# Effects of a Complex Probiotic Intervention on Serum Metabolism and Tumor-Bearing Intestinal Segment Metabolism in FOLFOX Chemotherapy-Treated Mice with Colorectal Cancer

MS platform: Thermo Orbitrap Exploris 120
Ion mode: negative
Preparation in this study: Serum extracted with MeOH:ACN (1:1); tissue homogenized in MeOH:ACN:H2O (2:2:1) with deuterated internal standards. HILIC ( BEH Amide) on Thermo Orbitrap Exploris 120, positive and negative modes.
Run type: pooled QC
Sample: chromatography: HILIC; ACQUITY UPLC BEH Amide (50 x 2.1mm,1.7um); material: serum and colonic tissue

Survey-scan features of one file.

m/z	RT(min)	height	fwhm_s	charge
126.905	2.80	6.2e4	5	-
554.257	2.80	5.9e4	4	-
204.013	2.80	5.8e4	5	-
133.050	2.80	5.3e4	7	-
81.034	2.80	5.2e4	5	-
504.024	2.80	5.2e4	4	-
140.023	2.80	5.1e4	5	-
205.028	2.80	4.8e4	5	-
187.072	2.80	4.2e4	3	-
282.032	2.80	3.9e4	5	-
199.133	2.80	3.8e4	19	-
286.016	2.80	3.6e4	5	-
231.978	2.80	3.4e4	16	-
344.134	2.81	1.7e6	4	1
359.118	2.81	1.6e6	3	1
324.092	2.81	9.5e5	6	-
546.171	2.81	9.4e5	5	-
278.087	2.81	6.6e5	6	1
243.098	2.81	5.5e5	3	-
82.029	2.81	5.2e5	10	-
267.082	2.81	5.1e5	3	-
193.035	2.81	4.6e5	11	-
87.020	2.81	4.6e5	5	-
281.087	2.81	3.4e5	5	-
105.037	2.81	3.3e5	19	-
179.045	2.81	3.3e5	11	-
299.005	2.81	3.1e5	5	-
179.065	2.81	2.6e5	11	-
129.019	2.81	2.6e5	11	-
285.100	2.81	2.4e5	5	-
99.008	2.81	2.3e5	9	-
268.066	2.81	2.3e5	4	-
311.061	2.81	2.2e5	5	-
473.238	2.81	2.2e5	5	-
156.052	2.81	2.1e5	5	-
253.055	2.81	2.0e5	4	-
219.033	2.81	2.0e5	7	-
130.998	2.81	2.0e5	4	-
255.071	2.81	1.8e5	11	-
208.028	2.81	1.7e5	6	-
383.145	2.81	1.6e5	3	-
325.160	2.81	1.6e5	3	-
195.050	2.81	1.6e5	10	-
203.022	2.81	1.5e5	33	-
321.066	2.81	1.3e5	6	-
240.098	2.81	1.3e5	12	-
94.980	2.81	1.2e5	11	-
229.144	2.81	1.2e5	4	-
72.993	2.81	1.1e5	4	-
243.048	2.81	1.1e5	11	-
435.295	2.81	1.1e5	4	-
112.015	2.81	1.0e5	5	-
299.097	2.81	9.4e4	3	-
267.072	2.81	9.1e4	3	-
179.996	2.81	8.4e4	3	-
222.061	2.81	8.0e4	9	-
385.114	2.81	8.0e4	5	-
282.082	2.81	7.6e4	3	-
251.095	2.81	7.4e4	5	-
343.069	2.81	7.4e4	5	-
335.133	2.81	7.0e4	3	-
463.326	2.81	6.6e4	4	-
101.028	2.81	6.5e4	5	-
204.055	2.81	6.3e4	5	-
239.060	2.81	6.3e4	11	-
313.077	2.81	6.2e4	5	-
163.006	2.81	6.1e4	3	-
111.031	2.81	6.1e4	5	-
264.071	2.81	6.0e4	3	-
158.938	2.81	5.9e4	4	-
161.008	2.81	5.6e4	5	-
114.019	2.81	5.6e4	7	-
155.020	2.81	5.6e4	5	-
145.039	2.81	5.4e4	5	-
425.122	2.81	5.4e4	10	-
424.030	2.81	5.4e4	5	-
145.098	2.81	4.7e4	7	-
262.047	2.81	4.2e4	4	-
311.167	2.81	4.1e4	5	-
201.025	2.82	1.1e6	33	-
129.030	2.82	4.6e5	5	-
309.092	2.82	4.1e5	5	1
179.064	2.82	2.3e5	4	-
381.007	2.82	1.6e5	4	-
265.068	2.82	1.5e5	5	-
234.975	2.82	1.4e5	45	-
86.024	2.82	1.3e5	5	-
307.083	2.82	1.3e5	5	-
342.086	2.82	1.1e5	12	-
401.074	2.82	1.0e5	3	-
210.016	2.82	1.0e5	11	-
293.048	2.82	9.1e4	9	-
220.995	2.82	9.0e4	18	-
297.082	2.82	8.8e4	5	-
422.114	2.82	8.7e4	3	-
246.073	2.82	8.3e4	5	-
186.076	2.82	7.5e4	4	-
321.079	2.82	7.3e4	5	-
335.109	2.82	6.3e4	7	-
275.053	2.82	6.2e4	5	-
229.002	2.82	6.0e4	3	-
238.993	2.82	5.9e4	3	-
177.990	2.82	4.7e4	3	-
212.834	2.82	3.7e4	5	-
254.015	2.83	2.9e5	3	-
314.063	2.83	2.5e5	6	-
132.867	2.83	1.8e5	7	-
147.066	2.83	1.7e5	3	-
235.118	2.83	1.6e5	3	-
150.039	2.83	1.3e5	5	-
219.077	2.83	1.3e5	3	-
223.019	2.83	1.0e5	5	-
174.992	2.83	9.9e4	30	-
452.081	2.83	9.9e4	3	-
162.022	2.83	9.8e4	3	-
367.143	2.83	9.6e4	5	-
112.040	2.83	9.4e4	27	-
135.029	2.83	7.7e4	3	-
165.040	2.83	6.0e4	4	-
459.295	2.83	5.8e4	3	-
142.014	2.83	5.6e4	5	-
253.092	2.83	3.7e4	6	-
211.000	2.84	1.8e6	3	-
218.032	2.84	1.1e6	6	-
82.954	2.84	1.5e5	14	-
134.865	2.84	1.5e5	7	-
157.025	2.84	1.4e5	3	-
370.111	2.84	1.2e5	5	-
316.061	2.84	1.1e5	5	-
100.040	2.84	9.1e4	9	-
260.979	2.84	4.4e4	5	-
199.010	2.84	4.0e4	5	-
208.984	2.85	3.0e5	2	-
281.066	2.85	2.5e5	2	-
223.097	2.85	2.5e5	3	-
179.107	2.85	2.2e5	3	-
163.061	2.85	4.9e4	7	-
79.957	2.87	1.9e6	2	-
137.035	2.87	7.6e5	3	-
521.032	2.87	4.5e5	5	1
103.035	2.87	3.7e5	3	-
387.106	2.87	2.3e5	6	-
225.087	2.87	1.9e5	3	-
202.025	2.87	1.5e5	24	-
269.211	2.87	1.0e5	59	-
648.040	2.87	9.6e4	5	-
307.045	2.87	9.2e4	5	-
379.067	2.87	7.8e4	8	-
539.001	2.87	7.1e4	3	-
84.951	2.87	6.0e4	11	-
303.232	2.88	8.4e5	85	-
415.144	2.88	8.2e5	3	-
278.980	2.88	4.4e5	5	1
896.072	2.88	3.4e5	3	1
912.045	2.88	2.1e5	3	-
662.015	2.88	2.0e5	4	-
947.588	2.88	1.9e5	3	-
1073.604	2.88	1.9e5	3	-
266.018	2.88	1.8e5	6	-
423.130	2.88	1.7e5	3	-
1003.102	2.88	1.3e5	3	-
305.247	2.88	1.3e5	45	-
1074.105	2.88	1.1e5	3	-
381.083	2.88	8.2e4	4	-
329.247	2.88	8.2e4	14	-
413.289	2.88	4.9e4	16	-
1001.103	2.89	1.0e6	3	-
1125.120	2.89	8.4e5	3	1
937.101	2.89	3.9e5	3	-
374.035	2.89	3.4e5	3	-
1062.113	2.89	3.4e5	3	-
1021.086	2.89	3.1e5	3	-
199.072	2.89	2.7e5	9	-
812.086	2.89	2.7e5	3	-
1037.059	2.89	1.6e5	3	-
331.011	2.89	1.5e5	4	-
474.108	2.89	1.4e5	3	-
309.063	2.89	1.3e5	6	-
1023.084	2.89	1.2e5	3	-
417.321	2.89	9.0e4	67	-
270.251	2.89	5.9e4	10	-
125.006	2.90	1.4e6	5	-
332.078	2.90	1.2e6	3	2
286.059	2.90	7.0e5	5	1
125.004	2.90	6.5e5	5	-
771.059	2.90	3.8e5	4	-
191.019	2.90	3.6e5	12	-
555.153	2.90	3.2e5	7	1
646.046	2.90	2.7e5	4	-
787.030	2.90	2.5e5	3	-
338.011	2.90	2.0e5	6	-
166.028	2.90	1.9e5	3	-
491.122	2.90	1.8e5	5	-
427.125	2.90	1.6e5	9	-
242.077	2.90	1.6e5	3	-
81.953	2.90	1.4e5	5	-
773.053	2.90	1.3e5	4	-
914.043	2.90	1.2e5	3	-
166.017	2.90	1.1e5	5	-
789.029	2.90	1.1e5	3	-
